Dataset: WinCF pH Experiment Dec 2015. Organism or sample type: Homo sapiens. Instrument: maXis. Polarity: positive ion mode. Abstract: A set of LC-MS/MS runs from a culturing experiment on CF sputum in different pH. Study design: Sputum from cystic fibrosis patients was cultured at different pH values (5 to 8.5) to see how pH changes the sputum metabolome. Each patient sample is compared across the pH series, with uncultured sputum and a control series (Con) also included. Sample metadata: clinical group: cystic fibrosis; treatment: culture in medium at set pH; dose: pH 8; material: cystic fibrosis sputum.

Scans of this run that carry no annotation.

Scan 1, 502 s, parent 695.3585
659.292 : 130
638.313 : 265
637.306 : 633
583.250 : 139
582.247 : 92
581.244 : 412
552.533 : 198
551.510 : 218
525.188 : 130
393.087 : 92
341.226 : 94
299.270 : 92
286.303 : 152
213.053 : 98
207.103 : 123
185.075 : 121
184.072 : 999
125.002 : 119

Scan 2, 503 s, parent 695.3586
637.305 : 172
581.245 : 352
553.535 : 177
553.494 : 172
552.530 : 288
415.256 : 155
371.221 : 157
360.226 : 160
338.207 : 180
335.215 : 180
306.167 : 162
287.313 : 261
185.079 : 239
184.072 : 999
167.153 : 231
166.092 : 199
165.111 : 153
138.052 : 165

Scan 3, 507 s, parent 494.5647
494.564 : 999
478.530 : 145
478.492 : 138
466.440 : 216
449.422 : 126
411.323 : 134
403.824 : 134
380.348 : 208
334.249 : 140
292.167 : 122
282.270 : 189
278.182 : 124
263.178 : 138
247.141 : 122
230.115 : 138
225.119 : 124
179.052 : 136
103.059 : 132

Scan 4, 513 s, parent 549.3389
549.340 : 999
508.552 : 146
490.320 : 309
489.320 : 423
437.214 : 334
411.373 : 311
377.190 : 305
332.217 : 152
295.191 : 179
287.708 : 173
277.215 : 202
265.060 : 155
227.079 : 157
226.076 : 177
225.072 : 257
185.075 : 186
184.073 : 170
119.087 : 264

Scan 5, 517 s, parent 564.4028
492.372 : 219
445.343 : 229
425.401 : 229
424.387 : 486
423.381 : 999
312.249 : 219
293.279 : 229
279.224 : 233
279.196 : 308
265.252 : 274
247.239 : 215
216.061 : 212
205.084 : 215
198.054 : 390
186.151 : 308
151.153 : 222
149.019 : 376
95.087 : 274

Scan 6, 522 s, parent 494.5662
494.565 : 999
492.400 : 110
476.447 : 135
455.303 : 71
439.352 : 60
379.289 : 67
331.065 : 61
321.332 : 66
280.295 : 92
267.287 : 57
254.246 : 105
252.274 : 58
244.262 : 63
228.200 : 61
204.071 : 56
184.075 : 55
115.036 : 60
111.097 : 63

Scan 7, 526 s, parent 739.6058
383.306 : 57
382.301 : 215
381.298 : 999
186.078 : 60
185.076 : 114
184.073 : 424

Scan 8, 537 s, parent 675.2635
675.266 : 999
673.600 : 150
598.246 : 150
537.494 : 339
477.306 : 227
407.138 : 278
377.324 : 150
375.226 : 158
371.339 : 153
305.242 : 194
264.279 : 204
185.079 : 168
184.072 : 563
169.120 : 178
165.116 : 166
161.095 : 171
149.024 : 155
111.065 : 199

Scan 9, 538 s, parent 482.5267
482.527 : 999
480.339 : 122
464.530 : 152
443.071 : 111
421.355 : 116
420.370 : 110
283.328 : 120
282.315 : 150
267.149 : 110
259.287 : 125
258.275 : 283
256.267 : 128
254.285 : 317
241.222 : 169
198.119 : 110
175.073 : 174
139.154 : 125
133.062 : 115

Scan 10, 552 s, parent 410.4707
410.471 : 999
387.936 : 77
356.125 : 87
301.140 : 164
298.088 : 76
280.291 : 73
265.272 : 106
243.178 : 86
242.275 : 86
187.227 : 86
161.033 : 78
159.020 : 78
151.138 : 73
149.027 : 96
132.098 : 78
121.105 : 78
109.102 : 100
107.048 : 81

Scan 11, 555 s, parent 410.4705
410.469 : 999
395.383 : 51
392.372 : 49
301.130 : 49
285.128 : 47
254.247 : 47
242.283 : 51
189.013 : 82
185.073 : 61
184.075 : 58
171.004 : 53
158.187 : 57
158.154 : 62
132.103 : 87
128.103 : 47
125.002 : 57
109.098 : 50
99.090 : 56

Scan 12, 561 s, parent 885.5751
782.558 : 75
520.405 : 76
519.412 : 73
496.549 : 170
496.301 : 354
495.299 : 999
494.564 : 255
494.361 : 163
492.328 : 75
465.206 : 74
414.274 : 141
413.265 : 512
410.472 : 194
335.169 : 84
281.064 : 103
260.153 : 71
254.175 : 73
184.071 : 107

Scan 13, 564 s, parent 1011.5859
784.589 : 120
644.507 : 123
644.290 : 266
643.526 : 177
643.296 : 324
580.384 : 112
572.390 : 158
571.423 : 116
525.587 : 116
521.514 : 185
413.266 : 253
393.167 : 147
392.284 : 328
391.281 : 999
387.294 : 181
363.236 : 112
288.995 : 110
165.126 : 114

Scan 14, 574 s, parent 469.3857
469.384 : 999
425.368 : 162
394.374 : 102
326.298 : 114
323.347 : 103
312.281 : 117
308.320 : 108
282.311 : 111
270.249 : 157
269.241 : 168
255.238 : 113
254.280 : 198
241.276 : 100
241.215 : 114
226.248 : 332
127.075 : 100
109.105 : 107
106.051 : 113

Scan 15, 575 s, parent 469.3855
469.386 : 999
451.427 : 89
451.286 : 68
450.423 : 140
406.453 : 70
406.426 : 70
392.885 : 69
378.410 : 66
369.355 : 75
326.303 : 103
270.255 : 120
269.250 : 91
268.321 : 76
255.288 : 67
227.257 : 112
226.248 : 142
168.175 : 63
115.083 : 65

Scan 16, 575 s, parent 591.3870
591.386 : 999
546.368 : 232
545.361 : 243
482.270 : 181
481.272 : 198
479.261 : 144
330.302 : 174
282.282 : 169
274.185 : 138
264.262 : 185
229.070 : 120
190.889 : 129
184.776 : 117
184.073 : 162
177.083 : 124
155.101 : 147
144.072 : 119
104.111 : 131

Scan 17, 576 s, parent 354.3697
354.369 : 337
310.322 : 82
284.293 : 254
282.282 : 173
266.273 : 72
264.265 : 595
228.264 : 95
186.184 : 83
184.209 : 79
184.072 : 999
172.174 : 76
146.098 : 74
135.113 : 72
124.999 : 216
121.099 : 76
110.107 : 75
102.093 : 80
98.985 : 144

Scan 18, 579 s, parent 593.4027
593.400 : 999
591.494 : 89
591.388 : 329
533.369 : 135
531.374 : 68
481.277 : 74
339.283 : 103
313.271 : 83
264.268 : 113
234.105 : 60
225.045 : 74
213.074 : 141
211.059 : 65
195.063 : 63
193.053 : 70
184.072 : 175
167.071 : 63
104.107 : 91

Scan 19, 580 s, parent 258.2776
218.146 : 59
202.085 : 51
189.074 : 113
188.069 : 179
176.066 : 114
175.100 : 94
175.061 : 999
174.884 : 73
173.109 : 76
172.076 : 63
169.091 : 54
162.052 : 55
161.047 : 50
151.048 : 54
147.065 : 207
146.059 : 112
133.051 : 59
119.071 : 55

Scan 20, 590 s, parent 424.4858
424.486 : 999
406.870 : 63
391.354 : 76
365.365 : 62
343.308 : 61
338.361 : 65
264.269 : 66
254.251 : 77
238.247 : 66
233.217 : 74
214.256 : 62
187.115 : 66
185.144 : 71
184.074 : 80
172.161 : 77
163.148 : 67
149.129 : 134
107.089 : 86

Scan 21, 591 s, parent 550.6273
550.629 : 999
548.438 : 381
509.555 : 117
508.545 : 287
498.277 : 82
497.355 : 92
497.279 : 235
493.556 : 82
419.239 : 88
363.182 : 115
329.155 : 82
296.296 : 90
283.275 : 104
282.317 : 165
282.276 : 348
269.302 : 82
267.151 : 115
254.278 : 99

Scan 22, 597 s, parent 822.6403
822.637 : 173
819.541 : 42
818.689 : 42
766.586 : 58
765.578 : 48
764.587 : 43
764.543 : 53
761.554 : 50
522.587 : 62
392.171 : 49
372.032 : 46
209.225 : 75
186.077 : 45
185.078 : 59
184.072 : 999
175.097 : 44
147.983 : 43
146.988 : 55

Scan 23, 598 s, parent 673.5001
673.500 : 788
671.612 : 297
671.473 : 279
670.609 : 394
652.378 : 121
438.500 : 129
320.145 : 135
309.277 : 165
257.196 : 147
255.078 : 129
252.264 : 149
232.137 : 167
192.124 : 123
184.071 : 999
166.097 : 309
155.106 : 133
149.129 : 149
119.083 : 139

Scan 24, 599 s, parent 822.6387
822.640 : 180
820.596 : 52
820.560 : 48
819.526 : 42
819.348 : 44
818.591 : 42
765.572 : 45
756.530 : 44
522.590 : 62
438.497 : 51
392.162 : 73
364.259 : 45
337.289 : 47
288.103 : 43
198.976 : 48
186.077 : 78
185.074 : 162
184.072 : 999

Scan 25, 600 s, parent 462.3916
462.387 : 999
459.406 : 151
421.350 : 238
420.345 : 417
375.288 : 134
373.158 : 129
240.239 : 139
213.088 : 146
208.206 : 124
197.158 : 149
191.142 : 159
175.145 : 124
154.085 : 208
123.120 : 151
123.049 : 149
111.082 : 124
110.074 : 134
95.064 : 136

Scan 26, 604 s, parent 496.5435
496.544 : 855
494.564 : 999
480.511 : 80
479.533 : 132
478.526 : 107
461.678 : 69
434.483 : 69
378.413 : 67
312.318 : 75
294.316 : 146
286.302 : 157
272.291 : 95
268.299 : 140
255.288 : 112
254.282 : 183
244.265 : 81
211.165 : 90
195.094 : 75

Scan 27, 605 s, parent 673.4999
673.500 : 451
671.615 : 351
671.490 : 255
670.607 : 351
670.552 : 153
393.208 : 115
391.236 : 115
328.185 : 140
321.210 : 120
292.291 : 122
270.314 : 115
264.261 : 145
242.054 : 118
213.076 : 108
184.072 : 999
166.096 : 535
135.081 : 112
123.084 : 110

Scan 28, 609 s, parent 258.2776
189.077 : 80
188.069 : 144
176.065 : 103
175.061 : 999
170.083 : 57
147.068 : 200
146.060 : 84
133.051 : 44
130.065 : 50

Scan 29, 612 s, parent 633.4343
633.438 : 999
631.630 : 181
631.552 : 203
631.490 : 173
630.498 : 116
593.623 : 112
523.306 : 99
522.318 : 113
521.312 : 295
331.304 : 98
282.271 : 147
264.266 : 122
256.252 : 95
242.072 : 153
241.071 : 210
223.066 : 129
124.085 : 422
84.066 : 96

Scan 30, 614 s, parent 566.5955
566.597 : 314
564.637 : 221
564.516 : 246
564.477 : 374
563.465 : 175
549.582 : 195
548.572 : 225
533.567 : 156
521.588 : 513
520.581 : 999
424.398 : 151
395.341 : 149
390.380 : 158
283.314 : 264
282.316 : 558
269.313 : 158
150.031 : 147
125.127 : 147

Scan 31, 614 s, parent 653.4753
653.474 : 679
651.444 : 125
650.620 : 140
650.428 : 149
523.590 : 128
337.271 : 126
317.205 : 123
286.311 : 195
283.291 : 120
282.273 : 174
265.270 : 389
264.269 : 999
258.277 : 217
235.094 : 191
209.186 : 120
188.104 : 113
144.078 : 118
142.108 : 125

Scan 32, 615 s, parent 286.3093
284.179 : 234
266.281 : 190
216.095 : 272
210.098 : 195
204.096 : 290
200.066 : 225
196.088 : 216
189.076 : 593
188.093 : 221
188.070 : 424
186.062 : 242
176.068 : 411
175.061 : 999
171.103 : 190
147.067 : 190
145.057 : 234
104.052 : 229
98.098 : 311

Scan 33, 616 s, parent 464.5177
464.517 : 999
448.447 : 71
420.315 : 75
376.371 : 84
295.298 : 88
275.127 : 77
265.265 : 74
245.191 : 82
242.240 : 77
238.253 : 74
231.109 : 84
168.105 : 75
154.090 : 89
147.115 : 80
130.158 : 89
121.064 : 79
119.082 : 73
95.089 : 78

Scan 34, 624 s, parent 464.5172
464.519 : 999
462.509 : 112
462.392 : 134
449.440 : 114
449.429 : 136
403.308 : 112
379.253 : 112
298.308 : 118
270.309 : 127
242.282 : 200
215.252 : 114
210.187 : 112
209.076 : 118
171.142 : 136
135.113 : 110
123.045 : 136
121.062 : 114
110.099 : 123

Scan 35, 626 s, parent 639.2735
639.274 : 227
336.178 : 163
335.175 : 337
309.131 : 129
281.125 : 163
280.117 : 131
279.112 : 999
272.203 : 129
271.203 : 403
253.068 : 221
243.173 : 192
225.071 : 171
223.048 : 236
215.138 : 401
211.059 : 156
205.041 : 160
147.115 : 179
130.162 : 117

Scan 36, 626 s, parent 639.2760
395.054 : 162
335.176 : 325
282.279 : 82
281.130 : 92
280.114 : 237
279.113 : 999
271.203 : 392
268.116 : 86
253.070 : 102
243.171 : 149
225.073 : 105
223.052 : 326
215.139 : 229
213.165 : 136
211.062 : 91
205.037 : 88
199.151 : 98
147.115 : 122

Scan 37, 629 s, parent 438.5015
438.502 : 999
436.344 : 46
312.330 : 58
261.111 : 43
253.124 : 38
244.263 : 134
243.281 : 40
241.214 : 41
226.256 : 68
214.250 : 59
185.100 : 40
183.059 : 37
176.061 : 38
171.097 : 37
141.133 : 44
134.061 : 38
129.073 : 94
111.115 : 45

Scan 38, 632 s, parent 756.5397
756.537 : 332
697.474 : 49
225.074 : 66
184.071 : 999
146.981 : 93

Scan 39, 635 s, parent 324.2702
324.270 : 999
322.305 : 53
322.255 : 87
309.162 : 59
292.292 : 54
259.127 : 57
223.158 : 60
209.073 : 56
208.097 : 56
207.063 : 59
186.219 : 53
162.111 : 94
131.079 : 61
130.831 : 64
128.050 : 59
116.052 : 109
112.026 : 69
111.111 : 60

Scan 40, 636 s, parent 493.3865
493.388 : 334
491.512 : 217
491.294 : 323
478.515 : 180
433.292 : 149
382.262 : 369
381.263 : 999
269.129 : 195
268.303 : 320
258.280 : 228
256.262 : 213
254.284 : 270
253.225 : 140
242.278 : 171
240.266 : 220
210.188 : 149
165.165 : 184
161.128 : 145

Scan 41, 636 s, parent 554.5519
554.554 : 999
552.626 : 158
551.634 : 420
550.629 : 133
493.563 : 236
492.553 : 142
482.527 : 130
312.292 : 200
311.295 : 791
298.304 : 141
282.313 : 363
271.285 : 174
270.279 : 562
268.299 : 155
264.266 : 269
258.274 : 157
254.286 : 190
109.101 : 158

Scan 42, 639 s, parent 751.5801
749.518 : 101
667.233 : 97
613.548 : 127
523.595 : 129
481.509 : 124
450.283 : 167
392.288 : 112
390.271 : 125
389.303 : 152
388.280 : 102
387.289 : 100
361.270 : 263
338.164 : 135
321.150 : 311
320.147 : 999
302.133 : 129
184.070 : 398
150.107 : 96

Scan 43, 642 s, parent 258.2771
214.110 : 41
200.122 : 43
189.076 : 60
188.069 : 169
176.065 : 114
175.062 : 999
174.056 : 49
147.064 : 121
146.058 : 79
137.094 : 49
134.071 : 41
109.079 : 42

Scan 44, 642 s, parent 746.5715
744.823 : 102
703.485 : 76
606.563 : 108
605.548 : 482
605.449 : 80
604.542 : 230
603.540 : 263
602.512 : 101
601.531 : 91
452.525 : 76
387.282 : 116
361.270 : 97
265.197 : 94
233.080 : 135
184.071 : 999
164.005 : 101
151.143 : 84
149.133 : 86

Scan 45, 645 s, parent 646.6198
646.621 : 384
644.594 : 450
632.526 : 102
608.426 : 164
577.484 : 112
576.493 : 119
286.314 : 129
284.294 : 143
283.268 : 108
282.276 : 296
280.262 : 90
264.267 : 999
263.259 : 149
262.251 : 268
252.264 : 228
199.059 : 252
166.094 : 312
94.070 : 84

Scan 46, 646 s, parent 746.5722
743.579 : 168
607.570 : 138
606.548 : 193
605.548 : 615
604.529 : 165
603.535 : 246
546.529 : 146
522.602 : 116
502.497 : 126
466.536 : 145
361.265 : 123
308.280 : 161
264.265 : 268
263.238 : 120
184.071 : 999
148.997 : 116
124.083 : 173
105.068 : 145

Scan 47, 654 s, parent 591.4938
591.499 : 147
589.477 : 200
589.443 : 134
588.565 : 86
546.578 : 93
532.470 : 116
531.436 : 96
529.424 : 95
313.264 : 87
312.323 : 85
308.286 : 84
292.299 : 125
282.277 : 306
277.146 : 86
265.266 : 130
264.267 : 999
252.265 : 369
231.148 : 77

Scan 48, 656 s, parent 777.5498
775.648 : 276
775.527 : 508
773.649 : 184
721.463 : 276
493.392 : 150
466.533 : 182
431.408 : 165
389.414 : 146
389.302 : 290
387.293 : 295
361.276 : 238
241.177 : 130
185.075 : 316
184.073 : 999
177.168 : 127
164.008 : 136
132.124 : 196
125.073 : 127

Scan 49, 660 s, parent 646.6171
646.623 : 536
644.599 : 406
643.701 : 193
643.591 : 267
628.585 : 231
576.484 : 280
283.282 : 207
282.275 : 498
280.264 : 446
268.295 : 275
265.271 : 433
264.266 : 999
263.259 : 259
262.250 : 934
252.271 : 313
250.258 : 185
197.080 : 210
191.181 : 327

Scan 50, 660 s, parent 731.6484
729.614 : 80
728.642 : 63
671.637 : 57
592.570 : 64
392.286 : 58
391.255 : 57
368.277 : 54
367.317 : 74
363.270 : 69
339.281 : 156
337.272 : 73
313.272 : 58
309.295 : 55
266.257 : 75
185.070 : 83
184.072 : 999
127.154 : 56
125.013 : 67

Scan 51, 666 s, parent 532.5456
532.548 : 999
530.512 : 405
529.556 : 165
529.493 : 192
529.458 : 189
488.336 : 181
450.358 : 224
336.327 : 165
319.314 : 159
297.152 : 159
264.218 : 197
240.276 : 173
221.007 : 175
166.086 : 184
158.154 : 189
139.105 : 162
105.071 : 157
95.085 : 173

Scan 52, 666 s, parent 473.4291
471.382 : 806
471.296 : 622
470.557 : 999
470.379 : 420
454.434 : 495
325.160 : 428
317.303 : 478
282.302 : 445
244.255 : 420
198.072 : 428
183.169 : 504
167.104 : 688
165.927 : 495
149.127 : 504
145.102 : 521
124.086 : 445
105.075 : 512
99.078 : 512

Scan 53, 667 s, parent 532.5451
532.547 : 999
530.533 : 200
530.497 : 190
530.466 : 203
530.403 : 207
529.540 : 247
494.457 : 247
490.394 : 224
471.298 : 193
342.318 : 200
340.354 : 230
308.286 : 217
284.297 : 190
277.192 : 210
268.301 : 217
247.122 : 329
215.174 : 190
176.154 : 186

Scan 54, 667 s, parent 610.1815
607.544 : 143
607.523 : 140
466.534 : 186
419.002 : 196
402.981 : 123
400.985 : 204
357.068 : 206
356.067 : 448
355.071 : 999
300.070 : 133
299.059 : 314
285.010 : 164
281.051 : 176
240.093 : 171
239.094 : 165
149.039 : 159
147.066 : 113
115.088 : 139

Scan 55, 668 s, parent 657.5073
657.510 : 999
655.686 : 71
655.521 : 71
617.411 : 72
599.586 : 77
597.587 : 67
517.385 : 70
472.386 : 67
466.550 : 131
466.520 : 108
388.246 : 73
317.208 : 145
258.284 : 71
168.080 : 70
125.082 : 67
124.084 : 72
123.122 : 80
123.089 : 72

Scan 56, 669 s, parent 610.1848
418.999 : 104
415.034 : 156
400.988 : 268
373.081 : 134
357.068 : 314
356.067 : 483
355.068 : 999
299.061 : 271
287.012 : 197
285.009 : 254
282.312 : 172
281.047 : 160
266.997 : 176
239.093 : 382
222.083 : 182
221.082 : 215
149.043 : 192
115.087 : 116

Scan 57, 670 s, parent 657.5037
657.503 : 999
590.493 : 124
588.471 : 80
587.535 : 79
547.403 : 88
546.394 : 85
493.401 : 87
373.230 : 101
345.237 : 76
337.274 : 83
317.212 : 234
289.086 : 79
282.279 : 79
264.265 : 82
261.171 : 82
243.054 : 89
158.031 : 109
153.127 : 78

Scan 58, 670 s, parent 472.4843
472.484 : 999
470.693 : 92
470.548 : 455
470.454 : 90
470.391 : 104
469.539 : 398
414.277 : 87
385.262 : 103
382.178 : 95
315.338 : 106
298.315 : 152
282.315 : 89
250.244 : 104
242.104 : 90
176.056 : 93
163.148 : 106
136.018 : 98
132.987 : 93

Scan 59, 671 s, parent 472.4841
472.484 : 999
470.547 : 232
470.480 : 136
470.378 : 74
469.543 : 441
454.395 : 75
422.228 : 93
340.317 : 79
298.308 : 75
298.273 : 82
240.260 : 73
176.114 : 73
162.052 : 75
145.100 : 87
116.072 : 136
111.088 : 78
109.100 : 75
106.073 : 75

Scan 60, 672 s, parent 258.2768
230.169 : 44
216.134 : 54
204.073 : 44
200.110 : 50
191.065 : 45
189.073 : 52
188.067 : 177
186.051 : 47
176.063 : 83
175.060 : 999
174.055 : 45
148.072 : 40
147.106 : 48
147.066 : 65
146.058 : 130
130.066 : 85
124.090 : 41
117.057 : 47

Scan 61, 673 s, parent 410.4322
410.434 : 999
408.422 : 115
408.238 : 107
340.183 : 111
335.346 : 117
312.325 : 162
298.311 : 115
294.308 : 212
282.307 : 130
280.301 : 107
186.186 : 201
177.120 : 99
158.152 : 405
156.135 : 113
155.116 : 122
138.098 : 101
125.071 : 101
123.108 : 97

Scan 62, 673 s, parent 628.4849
571.477 : 96
565.279 : 57
562.507 : 151
561.500 : 387
560.498 : 999
494.535 : 62
465.397 : 64
452.215 : 64
363.201 : 59
357.067 : 64
314.279 : 62
313.278 : 70
286.320 : 65
281.167 : 59
265.258 : 59
264.268 : 75
226.083 : 72
125.135 : 76

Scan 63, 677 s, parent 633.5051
633.503 : 999
631.598 : 177
631.527 : 232
631.493 : 220
630.596 : 127
563.513 : 132
562.496 : 123
377.266 : 108
351.248 : 107
336.359 : 101
296.997 : 113
295.321 : 115
293.224 : 113
282.283 : 110
269.295 : 189
253.269 : 107
183.101 : 105
151.114 : 103

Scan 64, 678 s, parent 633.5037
633.507 : 999
631.619 : 111
631.564 : 140
631.495 : 205
630.520 : 113
571.482 : 147
563.508 : 109
562.495 : 250
510.546 : 111
337.267 : 229
321.239 : 179
296.254 : 108
284.292 : 109
203.143 : 108
147.118 : 108
136.071 : 108
124.893 : 111
99.094 : 132

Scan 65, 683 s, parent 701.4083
701.408 : 624
699.578 : 104
685.424 : 108
644.573 : 121
561.505 : 198
350.165 : 121
339.300 : 121
337.283 : 100
333.206 : 99
329.147 : 94
322.166 : 148
309.131 : 258
253.067 : 242
236.067 : 118
203.177 : 94
184.071 : 999
181.047 : 193
164.144 : 123

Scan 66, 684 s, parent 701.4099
701.412 : 999
686.439 : 136
591.382 : 152
560.547 : 92
374.384 : 98
350.163 : 102
339.288 : 92
322.156 : 91
304.153 : 138
286.156 : 92
285.266 : 119
273.132 : 98
254.075 : 91
253.067 : 119
211.087 : 94
184.071 : 876
164.003 : 125
124.997 : 98

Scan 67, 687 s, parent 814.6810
635.618 : 196
617.602 : 252
616.606 : 372
264.267 : 322
185.078 : 219
184.071 : 601
154.134 : 223
154.100 : 206
153.107 : 256
152.114 : 510
152.082 : 859
151.120 : 638
151.088 : 499
150.126 : 326
150.100 : 999
149.108 : 285
149.083 : 526
148.085 : 538

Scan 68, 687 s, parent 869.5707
867.659 : 56
866.694 : 50
209.144 : 53
209.102 : 294
208.105 : 319
207.123 : 999
206.075 : 53
205.109 : 103
204.148 : 66
204.119 : 64
203.124 : 81
201.893 : 57
173.060 : 46
165.111 : 103
150.068 : 159
148.086 : 62
124.086 : 65
111.120 : 46

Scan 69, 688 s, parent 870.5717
868.638 : 65
685.445 : 84
669.309 : 55
212.198 : 60
211.160 : 59
210.111 : 70
209.104 : 250
208.105 : 464
207.123 : 999
206.120 : 69
206.093 : 101
204.123 : 78
166.100 : 74
165.115 : 214
150.066 : 59
148.086 : 100
124.088 : 73
89.971 : 62

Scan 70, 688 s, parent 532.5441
532.548 : 999
530.545 : 203
530.360 : 130
529.457 : 109
529.372 : 96
516.245 : 120
515.333 : 159
507.126 : 117
494.456 : 94
465.875 : 159
455.231 : 169
421.257 : 99
284.294 : 260
282.322 : 133
270.304 : 104
268.259 : 120
264.263 : 117
225.122 : 120

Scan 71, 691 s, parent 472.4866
472.489 : 999
470.517 : 195
470.473 : 103
470.375 : 496
470.315 : 210
469.539 : 263
427.358 : 114
361.242 : 80
336.283 : 90
290.165 : 84
267.088 : 92
246.119 : 84
245.266 : 120
244.112 : 97
240.268 : 95
182.121 : 105
151.150 : 107
128.144 : 82

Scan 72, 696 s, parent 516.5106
516.508 : 275
514.721 : 126
514.533 : 999
513.570 : 532
495.576 : 114
454.362 : 126
391.287 : 112
376.329 : 134
342.318 : 152
264.263 : 205
261.221 : 132
258.285 : 148
254.245 : 377
246.148 : 120
190.098 : 120
165.096 : 132
111.092 : 120
95.087 : 142

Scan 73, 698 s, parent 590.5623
590.563 : 999
588.562 : 216
588.494 : 356
488.764 : 122
471.481 : 137
334.273 : 150
311.293 : 140
309.289 : 188
308.297 : 144
307.279 : 249
306.269 : 124
287.313 : 146
284.339 : 133
270.277 : 129
263.142 : 120
253.253 : 142
235.099 : 126
166.093 : 175

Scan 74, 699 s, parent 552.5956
550.615 : 303
536.540 : 161
535.564 : 201
534.548 : 201
520.580 : 283
493.556 : 185
492.545 : 735
464.519 : 240
288.196 : 301
286.308 : 438
283.318 : 201
282.313 : 999
282.272 : 297
270.309 : 187
270.277 : 171
268.293 : 321
264.268 : 362
254.281 : 549
